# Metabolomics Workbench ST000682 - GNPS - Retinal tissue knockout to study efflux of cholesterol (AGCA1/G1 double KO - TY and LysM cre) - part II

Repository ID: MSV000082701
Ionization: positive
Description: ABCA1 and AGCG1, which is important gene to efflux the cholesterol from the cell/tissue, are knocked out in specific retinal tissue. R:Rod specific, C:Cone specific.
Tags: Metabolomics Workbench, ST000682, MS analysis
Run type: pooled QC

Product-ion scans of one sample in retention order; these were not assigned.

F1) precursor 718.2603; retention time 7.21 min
184.071 13
215.145 6
223.052 18
241.064 6
271.208 15
279.114 57
287.024 4
297.125 9
305.030 4
307.305 7
335.178 14
343.086 9
361.098 6
417.159 4
437.123 7
493.185 4
549.248 4
577.518 6
605.315 100
611.539 44
611.608 4

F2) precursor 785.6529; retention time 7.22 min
184.072 27
253.252 2
579.535 80
785.651 100

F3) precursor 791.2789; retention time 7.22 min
184.073 100
185.076 33
186.077 18

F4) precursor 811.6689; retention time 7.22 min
184.073 58
185.076 4
606.555 5
628.535 13
752.530 22
790.627 17
791.628 100

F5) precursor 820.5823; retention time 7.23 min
184.073 19
628.531 11
679.564 5
752.530 13
762.603 16
791.625 8
811.626 100

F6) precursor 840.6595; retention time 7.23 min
184.073 25
185.076 5
628.539 7
655.562 23
679.567 13
752.534 10
753.561 10
762.600 34
791.621 7
811.620 100
820.600 24

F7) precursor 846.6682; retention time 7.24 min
184.073 12
788.617 100
840.640 8
846.672 26

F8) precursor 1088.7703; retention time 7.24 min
184.073 16
788.619 100
846.667 17
1088.770 97

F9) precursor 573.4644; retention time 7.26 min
59.062 40
143.016 43
161.027 8
329.216 53
347.233 13
515.244 5
515.290 5
515.319 3
515.411 100
515.467 4
515.503 4
573.467 29

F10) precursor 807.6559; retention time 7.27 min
184.073 22
203.179 4
269.225 3
294.316 8
307.299 6
361.274 69
392.292 43
484.283 3
579.533 24
611.539 24
624.566 4
666.588 4
720.553 16
734.550 5
748.562 8
752.561 100

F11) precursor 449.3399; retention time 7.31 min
59.063 100
149.023 97
167.034 12
209.085 3
279.159 12
301.142 14
391.284 44
413.268 99
449.341 31

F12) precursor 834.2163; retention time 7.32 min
184.073 39
355.069 4
371.101 6
385.274 11
392.292 5
635.541 4
774.657 7
776.612 100
834.221 18

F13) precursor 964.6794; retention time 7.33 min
184.072 26
355.071 4
371.100 4
776.544 4
776.616 32
834.222 11
834.603 100
964.680 69

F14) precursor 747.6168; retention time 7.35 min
605.550 49
606.553 100

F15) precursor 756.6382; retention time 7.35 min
576.564 4
605.547 8
606.554 100
615.563 4
738.625 8
747.580 32

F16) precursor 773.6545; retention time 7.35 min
184.072 32
264.268 7
558.557 3
576.573 11
605.549 9
606.554 100
615.567 10
632.568 28
738.624 26
747.570 41
756.570 50
773.649 91

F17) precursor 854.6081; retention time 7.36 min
184.073 7
219.173 4
655.568 9
677.550 7
760.586 8
775.523 5
796.583 8
805.678 100
818.569 60

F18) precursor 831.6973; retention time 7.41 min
184.073 30
388.294 2
413.269 6
624.601 24
639.571 40
691.421 3
773.629 2
780.589 69
831.695 100

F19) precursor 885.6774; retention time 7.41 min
184.074 15
624.608 8
639.573 14
780.591 25
831.697 100
885.672 39

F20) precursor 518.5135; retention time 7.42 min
89.058 3
133.087 4
151.096 100
159.065 15
333.314 5
381.297 3
381.314 7
441.326 4
518.519 62

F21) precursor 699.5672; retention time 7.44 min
59.063 16
663.497 100
679.366 10
679.469 47
679.624 3
699.568 50

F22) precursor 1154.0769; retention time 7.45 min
184.073 4
588.532 15
990.697 100
1154.069 18

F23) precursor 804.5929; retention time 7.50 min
184.073 8
364.261 2
385.274 5
392.291 9
413.304 23
414.269 3
631.563 13
663.567 7
748.522 11
748.619 4
772.620 68
804.597 100

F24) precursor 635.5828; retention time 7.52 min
203.179 7
204.183 4
262.254 4
269.226 8
270.229 9
287.237 16
288.241 16
313.275 72
314.278 67
361.274 13
362.279 18
574.559 19
592.565 4
600.508 37
614.550 100
618.518 53

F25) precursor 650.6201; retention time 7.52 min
59.063 26
203.181 3
204.184 2
269.227 3
270.229 4
287.238 5
288.241 5
313.275 37
314.277 35
361.276 6
362.277 10
574.558 6
600.503 24
614.550 14
618.517 26
635.544 51
650.621 100

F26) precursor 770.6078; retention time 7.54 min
294.318 3
307.301 4
313.273 47
392.293 24
563.537 17
609.391 3
629.543 4
652.418 4
665.458 19
686.538 3
704.556 100
711.533 9
725.528 16
770.599 62

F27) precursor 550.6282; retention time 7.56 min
149.023 14
167.034 2
279.159 3
301.139 4
391.285 9
413.267 26
550.629 100

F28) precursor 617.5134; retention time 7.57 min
149.025 3
262.253 16
279.163 7
413.266 10
550.630 100
574.554 31
617.515 14

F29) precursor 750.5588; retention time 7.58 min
88.113 11
721.511 28
748.168 2
750.560 100

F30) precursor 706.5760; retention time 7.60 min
495.263 11
551.323 8
565.554 34
607.391 8
663.451 16
685.435 100
706.572 35

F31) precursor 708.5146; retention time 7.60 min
439.205 4
495.268 9
551.328 9
565.555 79
567.561 6
607.391 11
663.446 22
685.434 100
706.570 65
708.509 23

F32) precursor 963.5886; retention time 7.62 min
184.072 20
301.143 5
685.434 60
788.615 16
813.681 100
844.680 31
866.661 97
963.587 40

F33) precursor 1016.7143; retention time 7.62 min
184.072 16
301.141 6
685.434 99
788.611 9
813.683 72
844.680 22
866.664 71
963.584 43
963.729 8
1016.714 100

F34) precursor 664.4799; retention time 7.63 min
195.123 12
384.144 3
439.203 7
440.206 12
495.265 25
496.269 56
551.330 15
552.331 67
590.433 5
590.567 48
607.387 12
608.394 100

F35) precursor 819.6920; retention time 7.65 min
184.072 13
626.583 17
750.578 30
761.592 3
790.632 10
809.652 100

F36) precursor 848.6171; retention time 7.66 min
184.073 9
651.535 37
652.600 15
776.594 28
790.634 65
792.557 26
835.579 4
835.665 100

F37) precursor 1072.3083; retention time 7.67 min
184.074 3
355.069 10
371.101 13
429.087 7
445.121 8
503.109 3
651.532 35
776.595 4
790.632 52
792.558 18
835.669 19
848.582 5
848.658 100
1037.272 6
1072.311 73

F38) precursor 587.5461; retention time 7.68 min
250.250 5
252.270 8
264.270 58
281.293 5
282.282 27
292.297 10
299.309 6
301.143 18
302.145 21
309.325 5
310.310 17
327.336 5
532.558 3
544.552 11
562.402 4
562.555 100
565.569 71
580.554 40
587.550 78

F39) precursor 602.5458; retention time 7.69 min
252.270 1
264.269 12
282.280 4
292.302 2
299.301 1
301.142 5
302.145 4
309.328 1
310.311 4
327.336 2
385.327 1
544.546 2
562.557 29
565.565 24
580.297 1
580.554 11
580.596 1
587.426 1
587.548 41
602.547 100

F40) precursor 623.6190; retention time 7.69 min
59.062 8
264.267 3
562.555 12
565.569 10
580.556 5
587.550 18
602.547 100
623.621 34

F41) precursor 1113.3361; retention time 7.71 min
385.274 11
413.269 4
414.270 3
420.327 6
641.589 20
663.573 6
761.546 9
782.604 26
804.590 100

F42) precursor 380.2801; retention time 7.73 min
60.084 3
102.128 100
279.097 4
301.140 44
337.214 4
366.265 25
380.283 6

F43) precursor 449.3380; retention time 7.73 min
59.062 100
301.142 26
366.266 16
380.277 3
449.340 25

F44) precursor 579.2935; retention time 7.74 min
301.140 100
366.264 7
449.336 21
478.388 23
579.296 9

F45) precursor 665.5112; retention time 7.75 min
301.140 6
313.276 6
363.292 6
579.537 3
601.522 11
619.531 5
636.560 10
641.514 78
665.512 100

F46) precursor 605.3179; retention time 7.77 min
149.023 22
205.087 13
215.140 3
223.054 3
241.058 2
264.268 33
271.203 5
279.116 12
279.158 29
282.278 9
297.126 2
335.175 10
343.082 2
363.181 2
492.330 2
492.411 3
534.525 18
549.249 2
552.532 22
552.632 6
574.516 48
605.313 100

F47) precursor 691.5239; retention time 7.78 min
223.054 4
264.269 9
271.206 3
279.114 10
279.155 7
285.218 4
297.128 3
301.140 38
335.175 7
341.305 21
413.264 91
534.531 11
552.535 15
552.629 4
574.516 28
605.312 100
605.475 14
625.526 7
643.531 11
660.550 22
660.584 6
691.521 20

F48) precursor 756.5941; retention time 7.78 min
184.071 4
301.138 7
341.306 4
365.304 18
392.290 10
413.264 26
574.517 4
605.316 18
607.566 100
615.566 5
660.548 4
691.411 7
691.524 9
748.587 76

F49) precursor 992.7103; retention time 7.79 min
184.073 10
392.293 1
415.322 3
607.565 2
665.589 2
748.590 2
756.580 4
785.547 1
806.628 33
828.587 11
828.679 3
992.712 100

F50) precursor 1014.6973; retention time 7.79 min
184.072 10
806.620 18
828.592 5
992.712 100
1014.693 22

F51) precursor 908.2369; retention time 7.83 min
184.073 13
297.080 3
299.060 4
355.069 16
371.102 19
429.088 6
445.116 12
551.500 4
591.494 18
633.577 42
651.536 31
652.599 3
723.520 3
774.600 25
776.602 5
777.591 3
835.644 62
836.550 32
836.603 8
836.655 37
890.664 69
908.239 100

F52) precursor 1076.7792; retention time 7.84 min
184.072 5
857.646 16
981.641 19
1018.728 100
1040.714 56
1076.783 39

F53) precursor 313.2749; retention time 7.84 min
57.071 13
91.055 57
121.030 12
121.095 10
149.023 100
205.083 16
239.235 6
313.277 71

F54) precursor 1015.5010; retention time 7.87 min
630.620 4
766.661 5
784.597 3
792.671 12
810.604 21
810.671 8
832.661 100

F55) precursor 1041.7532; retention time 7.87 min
810.605 4
832.663 16
836.666 4
857.641 8
858.646 64
981.633 8
982.638 100
1015.704 4
1038.389 9

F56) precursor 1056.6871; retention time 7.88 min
858.646 17
982.640 21
997.598 6
1041.714 100
1056.684 53

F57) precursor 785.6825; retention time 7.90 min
293.226 6
311.237 7
341.305 100
385.275 19
651.538 15
669.547 20
686.570 76
767.656 5

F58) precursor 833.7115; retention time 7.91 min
184.073 31
219.174 3
341.307 1
385.273 5
386.276 5
392.294 3
393.292 2
636.546 2
660.606 1
686.576 3
776.564 1
777.565 14
785.585 4
785.676 2
801.551 6
801.688 31
833.710 100

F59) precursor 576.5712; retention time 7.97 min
150.022 5
252.258 5
252.277 7
264.268 100
280.165 9
282.268 8
282.286 10
292.298 29
558.551 9
576.576 99

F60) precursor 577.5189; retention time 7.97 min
149.024 3
150.031 2
239.231 3
252.271 4
264.268 50
265.270 6
279.155 2
280.162 3
282.280 10
292.302 7
558.546 2
558.565 2
558.585 6
577.518 100
